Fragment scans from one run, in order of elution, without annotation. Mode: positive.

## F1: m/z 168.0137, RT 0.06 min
mz <- c(84.9600, 102.9707, 105.9632, 113.9638, 116.9663, 120.9810, 126.9725, 129.9858, 130.9821, 131.9744, 139.9823, 142.9813, 144.0020, 144.9978, 145.9983, 149.9413, 151.0297, 168.0139)
h <- c(14, 4, 5, 4, 12, 2, 1, 2, 49, 3, 3, 2, 4, 100, 4, 1, 1, 1)

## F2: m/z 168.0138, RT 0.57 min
mz <- c(84.9600, 102.9704, 105.9632, 113.9637, 116.9664, 120.9808, 126.9870, 128.9513, 129.9859, 130.9821, 131.9740, 131.9826, 139.9829, 142.9820, 144.0020, 144.9978, 145.9980, 168.0135)
h <- c(14, 4, 5, 2, 14, 2, 1, 1, 3, 47, 1, 2, 3, 2, 4, 100, 4, 3)

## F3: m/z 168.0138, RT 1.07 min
mz <- c(84.9600, 102.9704, 105.9631, 113.9639, 116.9664, 126.9871, 129.9861, 130.9821, 131.9741, 131.9822, 139.9826, 142.9820, 144.0020, 144.9978, 145.9981, 153.9980, 168.0138)
h <- c(11, 2, 4, 2, 12, 1, 3, 48, 2, 2, 2, 2, 4, 100, 5, 2, 2)

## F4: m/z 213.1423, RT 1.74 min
mz <- c(88.0758, 90.9036, 105.9350, 113.0168, 113.9636, 123.9459, 128.9510, 129.0482, 131.0272, 131.9298, 145.0431, 146.9616, 147.0224, 148.9679, 148.9786, 149.9408, 149.9612, 167.9517, 167.9716, 169.9785, 172.9563, 172.9776, 179.1002, 195.1316, 196.1337, 197.1108, 198.1122, 213.1423)
h <- c(1, 1, 1, 1, 1, 1, 15, 23, 6, 6, 36, 9, 2, 1, 1, 17, 2, 1, 1, 1, 1, 1, 7, 21, 1, 10, 1, 100)

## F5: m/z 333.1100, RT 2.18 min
mz <- c(157.1900, 222.2509)
h <- c(100, 88)

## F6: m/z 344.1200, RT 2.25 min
mz <- c(89.0598, 133.0865, 139.9227, 163.0184, 178.0293, 180.0449, 205.0403, 205.1706, 221.0170, 222.0014, 285.1028, 303.0927, 319.0903, 321.1062, 322.1090, 344.1224)
h <- c(1, 1, 2, 6, 2, 6, 6, 2, 1, 2, 1, 2, 12, 100, 7, 22)

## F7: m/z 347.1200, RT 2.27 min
mz <- c(52.9647, 70.0735, 99.1343, 139.8710, 165.0169, 182.0433, 207.0397, 321.0903, 323.1044, 324.1076, 325.1077, 347.1205)
h <- c(2, 2, 2, 2, 11, 12, 4, 11, 100, 28, 3, 3)

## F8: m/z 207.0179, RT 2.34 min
mz <- c(84.9459, 84.9599, 102.9566, 113.9639, 114.9651, 115.9643, 116.9725, 131.9745, 133.9749, 138.9804, 142.9751, 156.9911, 165.9914, 184.0020, 207.0180)
h <- c(1, 1, 1, 2, 1, 100, 5, 1, 41, 2, 2, 7, 7, 13, 1)

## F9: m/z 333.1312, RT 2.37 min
mz <- c(212.9696, 228.8775, 268.8709, 286.8805, 333.1317)
h <- c(4, 5, 8, 4, 100)

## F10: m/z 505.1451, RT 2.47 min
mz <- c(111.0441, 121.0287, 122.0318, 123.0243, 409.1095, 411.1034, 412.1108, 505.1456)
h <- c(2, 100, 4, 24, 2, 21, 3, 42)

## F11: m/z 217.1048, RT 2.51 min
mz <- c(69.0703, 69.8995, 82.0651, 83.0593, 121.0287, 122.0319, 123.0244, 133.9293, 135.9268, 151.9400, 152.9396, 153.9373, 166.9791, 176.9532, 194.9750, 217.1053)
h <- c(1, 1, 1, 1, 7, 2, 11, 1, 7, 5, 2, 18, 1, 4, 1, 100)

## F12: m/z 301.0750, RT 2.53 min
mz <- c(89.0599, 156.9340, 194.0101, 197.1181, 301.0750)
h <- c(9, 5, 8, 5, 100)

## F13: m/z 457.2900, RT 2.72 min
mz <- c(66.0300, 83.8678, 112.0612, 171.0048, 185.1160, 186.0075, 249.9279, 315.1568, 443.7209, 457.2909)
h <- c(6, 5, 5, 7, 5, 6, 6, 31, 6, 100)

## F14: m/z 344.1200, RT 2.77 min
mz <- c(50.9778, 87.0442, 89.0600, 97.0206, 129.0603, 133.0862, 163.0184, 177.1122, 180.0449, 246.8900, 297.8922, 302.0777, 303.0870, 319.0882, 321.1061, 322.1089, 327.2002, 344.1235)
h <- c(1, 2, 54, 2, 2, 40, 4, 8, 3, 2, 2, 14, 2, 12, 100, 6, 16, 30)

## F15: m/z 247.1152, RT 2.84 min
mz <- c(57.0704, 62.9820, 79.9844, 116.9633, 124.0872, 125.0195, 125.0900, 134.9740, 136.9544, 137.0385, 146.1632, 148.0869, 149.0490, 164.9853, 175.0647, 178.0027, 179.0003, 180.9800, 182.9958, 193.0739, 205.0150, 206.9948, 207.0144, 215.0892, 219.0906, 247.1152)
h <- c(1, 2, 1, 6, 100, 2, 3, 3, 2, 1, 1, 3, 3, 6, 6, 6, 35, 6, 11, 3, 2, 7, 2, 30, 11, 100)

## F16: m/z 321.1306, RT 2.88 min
mz <- c(65.0887, 91.0545, 104.0850, 127.1446, 184.9800, 222.0036, 228.2320, 252.9677, 259.7769, 279.0942, 321.1314)
h <- c(2, 3, 2, 2, 100, 2, 2, 16, 2, 3, 76)

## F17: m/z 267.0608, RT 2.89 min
mz <- c(55.9592, 59.0497, 60.9429, 62.9822, 76.0336, 90.9768, 98.9842, 117.0554, 149.0605, 151.0067, 158.9645, 162.9696, 164.9859, 180.9804, 180.9997, 182.9967, 198.9958, 202.2211, 206.0114, 221.0498, 267.0610)
h <- c(2, 2, 2, 83, 2, 100, 18, 4, 5, 3, 21, 5, 23, 15, 3, 38, 56, 3, 4, 3, 48)

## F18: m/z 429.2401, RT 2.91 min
mz <- c(57.0702, 61.9111, 61.9456, 62.9821, 90.9768, 91.9316, 184.9805, 267.0601, 280.2361, 311.2943, 315.9379, 369.1407, 371.9886)
h <- c(35, 35, 42, 83, 49, 44, 100, 70, 46, 77, 62, 46, 47)

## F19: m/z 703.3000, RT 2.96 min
mz <- c(87.0440, 89.0599, 90.9484, 133.0864, 160.1510, 226.9511, 243.9593, 301.0752, 365.1949, 376.3496, 425.2156, 426.2175, 437.4582, 635.9084)
h <- c(5, 15, 3, 5, 3, 4, 4, 8, 20, 4, 100, 12, 4, 4)

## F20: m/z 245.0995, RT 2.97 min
mz <- c(57.0705, 62.9822, 83.0858, 92.9483, 95.0857, 97.1014, 104.9480, 107.0855, 116.9850, 117.9596, 121.1013, 121.9672, 123.0245, 129.0523, 134.9591, 150.9906, 160.9745, 162.9903, 163.1485, 178.9851, 180.1756, 180.9811, 181.0010, 204.0170, 213.1101, 226.1805, 227.1844, 245.1002)
h <- c(1, 1, 1, 3, 1, 1, 1, 1, 1, 1, 1, 1, 1, 6, 2, 4, 5, 19, 3, 14, 2, 6, 30, 3, 3, 9, 3, 100)

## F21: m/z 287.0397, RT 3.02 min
mz <- c(57.0704, 58.0657, 62.9823, 109.1010, 118.9719, 123.0047, 129.0187, 155.1044, 160.9747, 162.9901, 174.9908, 176.9851, 178.9852, 181.0009, 183.0996, 184.1030, 184.9722, 185.1150, 191.0006, 202.9828, 205.0831, 239.0193, 241.0347, 243.0507, 263.0434, 263.8911, 265.0436, 287.0402)
h <- c(2, 2, 2, 2, 3, 5, 13, 5, 5, 10, 3, 2, 7, 17, 100, 4, 5, 6, 2, 87, 6, 5, 4, 12, 2, 2, 1, 39)

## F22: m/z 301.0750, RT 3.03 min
mz <- c(57.0704, 62.9824, 87.0442, 89.0599, 90.0631, 133.0862, 134.0895, 177.1126, 181.0011, 183.9137, 184.9939, 185.1149, 194.0100, 195.0124, 195.1234, 232.9800, 239.1501, 269.0636, 283.1759, 284.1798, 301.0755)
h <- c(1, 4, 1, 43, 3, 22, 1, 6, 1, 1, 1, 2, 5, 1, 1, 4, 1, 3, 12, 3, 100)

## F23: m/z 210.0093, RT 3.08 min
mz <- c(62.9823, 72.9374, 83.9301, 113.9639, 117.9597, 118.9595, 118.9675, 119.9578, 127.9795, 131.9746, 135.9704, 136.9713, 137.9677, 142.9672, 145.9668, 145.9901, 150.9902, 154.9909, 158.9863, 160.9744, 162.9901, 163.9776, 167.9873, 178.9849, 181.0010, 182.9966, 185.9972, 186.9947)
h <- c(6, 5, 4, 59, 100, 7, 4, 10, 45, 29, 38, 4, 5, 4, 7, 45, 4, 5, 6, 4, 7, 16, 4, 8, 14, 4, 13, 5)

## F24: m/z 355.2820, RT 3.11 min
mz <- c(103.0755, 308.9004, 355.2833)
h <- c(1, 2, 100)

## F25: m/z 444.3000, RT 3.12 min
mz <- c(59.0497, 62.9822, 64.0368, 82.1089, 90.9768, 93.0669, 169.1316, 221.8511, 229.2270, 360.6524, 371.1652, 444.2996)
h <- c(5, 7, 5, 5, 32, 6, 5, 6, 6, 6, 10, 100)

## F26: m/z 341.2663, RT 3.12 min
mz <- c(57.0703, 87.0442, 88.0759, 89.0598, 102.0916, 172.1152, 301.0754, 319.0871, 341.2671)
h <- c(1, 1, 1, 1, 1, 1, 34, 1, 100)

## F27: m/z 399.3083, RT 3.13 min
mz <- c(57.0704, 73.0287, 89.0597, 101.0963, 133.0864, 199.0735, 327.1373, 399.3098)
h <- c(2, 1, 1, 1, 1, 1, 1, 100)

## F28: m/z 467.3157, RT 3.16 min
mz <- c(57.0701, 85.1015, 89.0601, 132.8965, 133.0864, 281.1367, 365.1955, 366.1979, 425.2151, 425.3065, 426.2193, 463.6593, 467.3157)
h <- c(4, 4, 23, 3, 7, 6, 24, 8, 100, 4, 64, 4, 79)

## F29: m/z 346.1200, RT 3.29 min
mz <- c(89.0613, 90.0647, 90.9782, 133.0862, 134.0896, 135.0924, 141.9225, 163.0195, 165.0164, 177.1130, 178.1175, 180.0283, 182.0430, 205.1718, 207.0379, 224.0017, 227.2023, 240.1538, 287.1014, 305.0934, 320.0935, 321.0868, 322.1097, 323.1043, 324.1077, 328.2054, 329.2067, 346.1204)
h <- c(36, 11, 3, 20, 13, 2, 2, 1, 5, 3, 3, 2, 6, 2, 3, 2, 2, 2, 2, 2, 2, 11, 14, 100, 5, 9, 3, 22)

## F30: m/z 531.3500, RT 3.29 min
mz <- c(89.0598, 90.9770, 133.0861, 266.9610, 430.9779, 531.3467)
h <- c(57, 7, 40, 7, 5, 100)

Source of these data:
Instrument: Q Exactive
Study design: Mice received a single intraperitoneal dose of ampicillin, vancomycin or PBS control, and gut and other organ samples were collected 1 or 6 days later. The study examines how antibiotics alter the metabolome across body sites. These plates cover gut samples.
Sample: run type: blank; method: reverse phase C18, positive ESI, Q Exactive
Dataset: ABX 3D Mouse Plates 1-16
MassIVE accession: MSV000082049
